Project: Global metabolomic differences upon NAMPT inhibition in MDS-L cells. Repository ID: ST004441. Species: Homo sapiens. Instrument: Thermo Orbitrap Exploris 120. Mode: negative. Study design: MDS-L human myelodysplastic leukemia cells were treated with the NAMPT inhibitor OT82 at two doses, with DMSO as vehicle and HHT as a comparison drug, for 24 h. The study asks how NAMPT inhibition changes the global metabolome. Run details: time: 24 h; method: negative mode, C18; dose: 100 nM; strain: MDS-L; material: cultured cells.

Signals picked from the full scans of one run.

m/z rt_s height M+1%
305.069 33 7.5e5 6
296.820 33 4.9e5 -
197.895 34 8.6e5 15
174.947 34 6.0e5 -
196.895 34 7.8e6 -
96.960 34 5.5e6 -
134.895 34 2.0e6 -
401.060 35 5.2e5 -
302.052 35 4.2e5 -
565.048 35 7.2e5 -
481.977 35 6.3e5 -
196.951 35 2.2e6 -
320.062 35 1.1e6 15
303.083 36 1.5e6 13
174.041 36 4.6e6 8
133.014 36 2.3e6 -
606.074 36 1.8e6 21
482.961 36 1.3e6 17
402.995 36 9.7e5 -
147.030 36 7.3e5 -
96.960 36 7.2e6 -
268.983 36 2.1e6 -
302.534 36 8.8e5 -
136.892 36 7.0e5 -
611.145 36 4.4e5 28
292.923 36 4.2e7 1
390.900 36 7.4e6 -
488.877 36 3.1e6 -
586.854 36 1.6e6 -
684.831 36 1.1e6 -
782.808 36 6.7e5 -
98.956 36 4.9e5 -
840.309 36 4.5e5 -
194.946 37 1.7e8 0
176.936 37 1.3e8 -
78.959 37 3.4e7 -
171.006 37 5.1e6 6
98.974 37 2.4e6 -
447.818 37 9.7e5 -
573.967 37 9.0e5 -
671.943 37 4.3e5 -
96.970 38 2.8e8 -
158.925 38 5.6e6 -
146.046 38 2.7e6 -
178.940 38 2.0e6 -
428.847 38 1.4e6 -
475.989 38 1.4e6 -
191.020 38 1.4e6 -
505.989 38 1.2e6 -
280.036 38 9.1e5 -
330.870 38 8.0e5 -
722.778 38 6.0e5 -
237.989 38 5.4e5 -
531.919 38 5.0e5 -
140.012 38 4.9e5 -
132.946 38 5.0e7 -
134.943 38 1.7e7 -
314.905 38 1.1e7 -
412.882 38 9.5e6 -
510.859 38 2.2e6 -
206.870 38 9.8e5 -
268.870 38 7.8e5 -
208.867 38 5.2e5 -
168.043 38 4.7e5 -
296.895 38 4.0e5 -
154.928 38 2.6e7 -
216.928 38 1.5e7 -
156.925 38 9.7e6 -
274.887 38 7.9e6 -
198.918 38 5.9e6 -
276.884 38 2.8e6 -
136.918 38 2.0e6 -
163.840 38 1.1e6 -
165.837 38 9.4e5 -
250.860 38 7.2e5 -
117.019 38 5.9e5 -
167.834 38 4.3e5 -
270.845 38 5.3e6 -
272.843 38 5.1e6 -
330.801 38 4.8e6 -
328.804 38 3.1e6 -
332.798 38 2.2e6 -
450.760 38 2.0e6 -
274.840 38 1.8e6 -
472.742 38 1.3e6 -
530.701 38 1.2e6 -
448.763 38 1.1e6 -
508.719 38 1.0e6 -
510.716 38 7.4e5 -
162.842 38 5.0e5 -
164.840 38 4.9e5 -
234.869 39 3.6e6 -
388.760 39 3.2e6 -
390.757 39 1.9e6 -
386.763 39 1.8e6 -
498.678 39 1.0e6 -
440.719 39 9.5e5 -
446.718 39 8.8e5 -
506.674 39 8.5e5 -
588.659 39 7.8e5 -
